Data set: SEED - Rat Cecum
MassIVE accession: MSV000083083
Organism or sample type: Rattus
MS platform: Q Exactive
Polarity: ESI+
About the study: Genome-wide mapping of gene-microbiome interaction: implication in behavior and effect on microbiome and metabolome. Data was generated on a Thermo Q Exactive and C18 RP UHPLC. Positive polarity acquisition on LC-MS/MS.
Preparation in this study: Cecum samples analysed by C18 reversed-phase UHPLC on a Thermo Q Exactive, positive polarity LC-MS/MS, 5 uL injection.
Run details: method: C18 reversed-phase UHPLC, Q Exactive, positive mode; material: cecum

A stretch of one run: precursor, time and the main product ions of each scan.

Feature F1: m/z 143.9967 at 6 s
{"m_z": [83.9299, 84.9377, 84.9597, 97.0075, 102.9481, 102.9702, 120.0235, 120.9807, 121.9663, 122.0191, 125.9640], "y": [2, 3, 100, 6, 5, 20, 25, 5, 3, 27, 2]}

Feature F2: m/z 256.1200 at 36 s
{"m_z": [54.9818, 55.0546, 70.0655, 84.0812, 101.0596, 110.0601, 115.0506, 126.0547, 128.0705, 156.0657, 195.0645, 210.1130, 238.1203, 256.1195], "y": [5, 6, 6, 10, 9, 11, 9, 9, 9, 14, 7, 9, 12, 100]}

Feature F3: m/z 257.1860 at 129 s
{"m_z": [140.0681, 145.0459, 147.1086, 257.1855], "y": [14, 3, 3, 100]}

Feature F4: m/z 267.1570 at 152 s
{"m_z": [64.0655, 71.0682, 84.0807, 120.0466, 157.0606, 267.1562], "y": [4, 3, 7, 5, 6, 100]}

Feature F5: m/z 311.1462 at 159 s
{"m_z": [70.0653, 84.0809, 86.0970, 120.0808, 169.8753, 194.1187, 210.1339, 311.1462], "y": [5, 9, 6, 6, 5, 5, 7, 100]}

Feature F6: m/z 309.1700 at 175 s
{"m_z": [60.0448, 66.0154, 84.0811, 91.1084, 97.9910, 101.0597, 130.0855, 164.8964, 309.1673], "y": [3, 3, 4, 3, 3, 4, 4, 3, 100]}

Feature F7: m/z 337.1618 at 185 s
{"m_z": [53.9960, 54.9110, 70.0811, 84.0808, 337.1622], "y": [5, 4, 4, 10, 100]}

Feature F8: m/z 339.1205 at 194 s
{"m_z": [84.0809, 88.8993, 339.1204], "y": [2, 1, 100]}

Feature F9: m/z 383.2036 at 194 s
{"m_z": [86.0184, 114.9856, 145.0072, 355.0851, 383.2041], "y": [3, 4, 4, 4, 100]}

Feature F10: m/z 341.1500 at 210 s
{"m_z": [51.0547, 55.0183, 126.0912, 217.0710, 341.1469], "y": [2, 14, 4, 60, 100]}

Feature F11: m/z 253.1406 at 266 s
{"m_z": [157.1014, 197.1327, 240.2027, 253.1404], "y": [7, 6, 5, 100]}

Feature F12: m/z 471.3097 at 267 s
{"m_z": [95.0850, 105.0702, 121.1011, 145.1007, 159.1174, 173.1323, 175.1479, 185.1319, 227.1814, 407.2941, 432.5026, 471.3073], "y": [8, 8, 7, 11, 16, 12, 12, 12, 9, 10, 7, 100]}

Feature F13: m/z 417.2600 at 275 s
{"m_z": [124.9087, 159.1171, 216.7762], "y": [75, 100, 92]}

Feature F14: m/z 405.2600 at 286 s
{"m_z": [70.9869, 75.0453, 95.0856, 96.0445, 107.0855, 108.9106, 115.0226, 119.0854, 135.1461, 137.0457, 201.8797, 221.0860, 345.0351, 380.3321, 380.3843, 405.2598], "y": [5, 6, 6, 11, 7, 5, 6, 6, 6, 10, 6, 6, 7, 7, 7, 100]}

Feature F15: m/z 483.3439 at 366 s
{"m_z": [90.9331, 222.8556, 346.8790, 483.3442], "y": [1, 1, 1, 100]}

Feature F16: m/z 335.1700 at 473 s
{"m_z": [100.8893, 128.9251, 331.1353, 333.1521, 335.1660], "y": [6, 7, 10, 16, 100]}

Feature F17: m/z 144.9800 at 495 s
{"m_z": [62.9294, 103.9556, 120.9650, 121.9661, 144.9820], "y": [20, 14, 3, 100, 4]}

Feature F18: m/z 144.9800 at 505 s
{"m_z": [62.9294, 103.9555, 120.9651, 121.9661, 144.9825], "y": [20, 14, 4, 100, 4]}

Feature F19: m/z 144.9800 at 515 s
{"m_z": [62.9295, 103.9555, 120.9647, 121.9661, 144.9819], "y": [19, 13, 3, 100, 3]}

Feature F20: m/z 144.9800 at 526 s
{"m_z": [62.9294, 103.9556, 120.9646, 121.9662, 144.9822], "y": [20, 15, 3, 100, 4]}

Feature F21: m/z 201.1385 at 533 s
{"m_z": [190.2067, 201.1383], "y": [2, 100]}

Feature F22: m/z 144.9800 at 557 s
{"m_z": [62.9294, 103.9555, 120.9648, 121.9661, 144.9822], "y": [19, 13, 2, 100, 3]}

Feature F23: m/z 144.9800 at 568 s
{"m_z": [62.9295, 103.9556, 120.9648, 121.9661, 144.9821], "y": [19, 12, 4, 100, 4]}

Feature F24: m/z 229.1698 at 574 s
{"m_z": [142.1473, 229.1698], "y": [6, 100]}

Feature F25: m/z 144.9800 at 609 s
{"m_z": [62.9294, 103.9555, 121.9661, 144.9821], "y": [18, 15, 100, 3]}

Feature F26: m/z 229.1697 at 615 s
{"m_z": [60.0439, 73.0239, 120.1448, 229.1700], "y": [5, 5, 6, 100]}

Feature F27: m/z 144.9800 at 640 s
{"m_z": [62.9295, 103.9557, 120.9653, 121.9661], "y": [19, 16, 3, 100]}

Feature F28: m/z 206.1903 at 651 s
{"m_z": [56.9847, 115.9642, 133.9749, 184.0007, 206.1903], "y": [3, 85, 27, 5, 100]}

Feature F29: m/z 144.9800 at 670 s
{"m_z": [62.9295, 103.9557, 120.9652, 121.9661], "y": [17, 13, 3, 100]}

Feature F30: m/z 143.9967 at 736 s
{"m_z": [62.9295, 78.9972, 83.9299, 84.9598, 97.0077, 102.0129, 102.9481, 102.9702, 103.9555, 120.0236, 120.9651, 120.9810, 121.9661, 122.0192], "y": [7, 4, 3, 100, 15, 5, 4, 16, 4, 46, 7, 4, 45, 75]}

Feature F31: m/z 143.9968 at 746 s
{"m_z": [83.9299, 84.9377, 84.9598, 97.0077, 102.9481, 102.9702, 119.9508, 120.0236, 120.9655, 120.9809, 121.9662, 122.0192, 125.9642, 126.9553], "y": [4, 2, 100, 9, 4, 17, 4, 28, 2, 6, 10, 39, 5, 5]}
